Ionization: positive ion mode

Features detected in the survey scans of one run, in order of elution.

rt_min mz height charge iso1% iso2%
8.38 158.011 1.1e1 - - -
8.38 183.934 1.0e1 - - -
8.38 391.306 8.1e0 - - -
8.40 243.905 1.9e1 - - -
8.40 245.897 1.5e1 - - -
8.40 103.970 9.1e0 - - -
8.40 112.526 5.1e0 - - -
8.42 302.880 1.5e1 - - -
8.42 133.940 9.1e0 - - -
8.42 300.881 8.1e0 - - -
8.42 121.966 6.1e0 - - -
8.42 102.020 5.1e0 - - -
8.42 110.958 5.1e0 - - -
8.43 186.000 1.0e1 - - -
8.43 289.846 7.1e0 - - -
8.43 158.167 5.5e0 - - -
8.43 367.839 3.0e0 - - -
8.47 118.967 1.0e1 - - -
8.47 100.183 6.1e0 - - -
8.47 100.267 5.1e0 - - -
8.49 171.162 5.1e0 - - -
8.50 266.906 8.1e0 - - -
8.52 291.908 1.3e1 - - -
8.54 130.972 1.7e1 - - -
8.55 101.076 1.2e1 - - -
8.57 179.000 1.5e1 - - -
8.57 215.899 4.1e0 - - -
8.59 103.971 1.2e1 - - -
8.59 179.085 5.1e0 - - -
8.60 112.968 2.0e1 - - -
8.60 109.979 1.4e1 - - -
8.60 302.874 1.1e1 - - -
8.60 111.976 8.1e0 - - -
8.62 147.941 1.1e1 - - -
8.64 149.946 1.9e1 - - -
8.64 128.038 1.2e1 - - -
8.64 244.903 5.1e0 - - -
8.66 108.971 1.7e1 - - -
8.66 185.995 1.3e1 - - -
8.66 124.964 7.6e0 - - -
8.66 441.797 4.1e0 - - -
8.67 241.899 2.0e1 - - -
8.69 267.917 1.4e1 - - -
8.69 335.084 1.2e1 - - -
8.69 295.905 8.1e0 - - -
8.71 568.297 1.7e1 - - -
8.71 110.982 1.6e1 - - -
8.71 155.980 4.9e0 - - -
8.72 128.961 2.0e1 - - -
8.72 335.074 1.8e1 - - -
8.72 393.000 7.1e0 - - -
8.72 121.966 6.1e0 - - -
8.74 387.209 1.8e1 - - -
8.74 297.109 1.6e1 - - -
8.74 157.002 1.0e1 - - -
8.76 146.969 7.9e0 - - -
8.76 108.917 7.1e0 - - -
8.77 158.014 1.6e1 - - -
8.77 260.907 7.9e0 - - -
8.77 102.977 6.1e0 - - -
8.79 153.970 1.6e1 - - -
8.79 150.001 6.1e0 - - -
8.81 100.453 4.1e0 - - -
8.81 450.795 4.1e0 - - -
8.83 176.968 6.1e0 - - -
8.83 109.519 6.1e0 - - -
8.83 399.814 5.2e0 - - -
8.84 100.966 2.0e1 - - -
8.84 108.970 1.8e1 - - -
8.84 304.875 8.1e0 - - -
8.88 112.967 1.7e1 - - -
8.88 101.103 3.4e0 - - -
8.89 179.002 1.8e1 - - -
8.89 114.974 1.6e1 - - -
8.89 149.944 1.4e1 - - -
8.89 301.872 9.1e0 - - -
8.89 179.081 7.1e0 - - -
8.89 106.522 5.1e0 - - -
8.89 202.937 3.0e0 - - -
8.91 119.966 1.5e1 - - -
8.93 100.653 4.1e0 - - -
8.94 100.969 2.0e1 - - -
8.94 211.442 1.0e1 - - -
8.94 174.970 8.1e0 - - -
8.96 156.974 9.4e0 - - -
8.96 272.894 9.1e0 - - -
8.96 159.979 9.1e0 - - -
8.96 282.060 4.1e0 - - -
8.98 109.976 1.4e1 - - -
8.98 146.963 6.1e0 - - -
9.00 112.965 1.7e1 - - -
9.00 155.974 8.1e0 - - -
9.01 101.080 1.2e1 - - -
9.01 110.985 9.5e0 - - -
9.01 106.913 9.1e0 - - -
9.03 202.440 3.0e0 - - -
9.06 425.159 1.4e1 - - -
9.06 124.965 1.2e1 - - -
9.06 147.943 1.2e1 - - -
9.06 127.045 6.4e0 - - -
